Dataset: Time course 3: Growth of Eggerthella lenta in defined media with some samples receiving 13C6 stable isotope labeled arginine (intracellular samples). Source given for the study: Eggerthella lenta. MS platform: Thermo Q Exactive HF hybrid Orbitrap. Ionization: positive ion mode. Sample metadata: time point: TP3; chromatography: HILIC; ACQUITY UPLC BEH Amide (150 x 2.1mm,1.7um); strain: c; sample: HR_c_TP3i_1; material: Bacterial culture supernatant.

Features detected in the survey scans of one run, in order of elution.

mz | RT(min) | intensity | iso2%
197.168 | 10.21 | 8.9e4 | -
195.123 | 10.21 | 4.9e4 | -
262.908 | 10.21 | 4.1e4 | -
198.181 | 10.22 | 1.6e5 | -
61.040 | 10.24 | 1.8e5 | -
113.964 | 10.24 | 1.7e5 | -
272.863 | 10.24 | 5.1e4 | -
182.191 | 10.25 | 4.0e4 | -
120.104 | 10.27 | 3.8e5 | -
86.060 | 10.27 | 1.9e5 | -
196.180 | 10.27 | 1.5e5 | -
142.948 | 10.27 | 1.4e5 | -
196.153 | 10.27 | 7.3e4 | -
78.042 | 10.27 | 6.6e4 | -
215.103 | 10.28 | 1.0e5 | -
198.196 | 10.28 | 6.9e4 | -
119.086 | 10.28 | 6.3e4 | -
158.035 | 10.28 | 5.4e4 | -
214.312 | 10.28 | 4.3e4 | -
159.027 | 10.28 | 4.1e4 | -
214.142 | 10.29 | 1.4e5 | -
214.211 | 10.31 | 5.0e4 | -
106.050 | 10.32 | 4.4e4 | -
196.156 | 10.33 | 8.0e4 | -
215.075 | 10.33 | 4.6e4 | -
214.033 | 10.34 | 3.5e5 | -
86.060 | 10.34 | 2.1e5 | -
214.060 | 10.34 | 1.3e5 | -
213.868 | 10.34 | 4.6e4 | -
214.151 | 10.35 | 2.2e5 | -
95.049 | 10.36 | 5.0e5 | -
88.076 | 10.36 | 2.1e5 | -
84.044 | 10.36 | 8.0e4 | -
158.019 | 10.36 | 6.4e4 | -
159.027 | 10.36 | 5.4e4 | -
70.065 | 10.38 | 2.3e5 | -
74.060 | 10.38 | 2.3e5 | -
120.066 | 10.38 | 2.1e5 | -
213.967 | 10.38 | 4.0e4 | -
90.055 | 10.39 | 5.7e5 | -
214.029 | 10.39 | 2.5e5 | -
135.102 | 10.40 | 6.8e4 | -
78.042 | 10.40 | 5.9e4 | -
132.105 | 10.40 | 4.7e4 | -
106.050 | 10.40 | 4.6e4 | -
261.918 | 10.40 | 4.2e4 | -
84.960 | 10.41 | 5.6e5 | -
213.207 | 10.41 | 8.7e4 | -
214.978 | 10.41 | 8.5e4 | -
214.054 | 10.42 | 9.2e4 | -
215.077 | 10.42 | 6.8e4 | -
214.049 | 10.42 | 6.8e4 | -
88.076 | 10.43 | 2.2e5 | -
60.045 | 10.44 | 3.8e5 | -
214.057 | 10.44 | 1.1e5 | -
204.919 | 10.45 | 6.3e4 | -
214.148 | 10.46 | 3.9e5 | -
86.060 | 10.46 | 2.7e5 | -
196.162 | 10.46 | 2.3e5 | -
70.065 | 10.46 | 2.2e5 | -
197.168 | 10.46 | 8.8e4 | -
159.027 | 10.46 | 5.1e4 | -
196.187 | 10.46 | 4.2e4 | -
106.050 | 10.46 | 4.0e4 | -
220.171 | 10.46 | 4.0e4 | -
88.022 | 10.46 | 3.9e4 | -
214.109 | 10.47 | 3.6e5 | -
214.067 | 10.47 | 2.6e5 | -
177.958 | 10.47 | 9.7e4 | -
200.075 | 10.47 | 7.1e4 | -
196.220 | 10.47 | 6.8e4 | -
213.976 | 10.47 | 6.3e4 | -
118.050 | 10.47 | 4.1e4 | -
214.034 | 10.49 | 3.4e5 | -
196.180 | 10.49 | 1.7e5 | -
215.105 | 10.49 | 1.2e5 | -
195.124 | 10.49 | 5.3e4 | -
61.040 | 10.51 | 1.9e5 | -
136.931 | 10.51 | 5.3e4 | -
88.953 | 10.51 | 4.1e4 | -
350.850 | 10.51 | 4.1e4 | -
214.030 | 10.52 | 3.3e5 | -
303.884 | 10.52 | 8.0e4 | -
195.123 | 10.52 | 4.1e4 | -
60.045 | 10.53 | 4.9e5 | -
214.972 | 10.53 | 2.1e5 | -
213.213 | 10.53 | 1.9e5 | -
233.122 | 10.53 | 7.8e4 | -
228.232 | 10.53 | 4.8e4 | -
255.945 | 10.53 | 3.9e4 | -
195.400 | 10.53 | 3.9e4 | -
167.013 | 10.54 | 4.7e5 | -
196.152 | 10.54 | 6.0e4 | -
198.181 | 10.55 | 1.5e5 | -
223.055 | 10.55 | 4.3e4 | -
214.033 | 10.56 | 3.6e5 | -
159.026 | 10.56 | 4.7e4 | -
214.071 | 10.58 | 4.2e5 | -
86.060 | 10.58 | 2.2e5 | -
74.060 | 10.58 | 1.7e5 | -
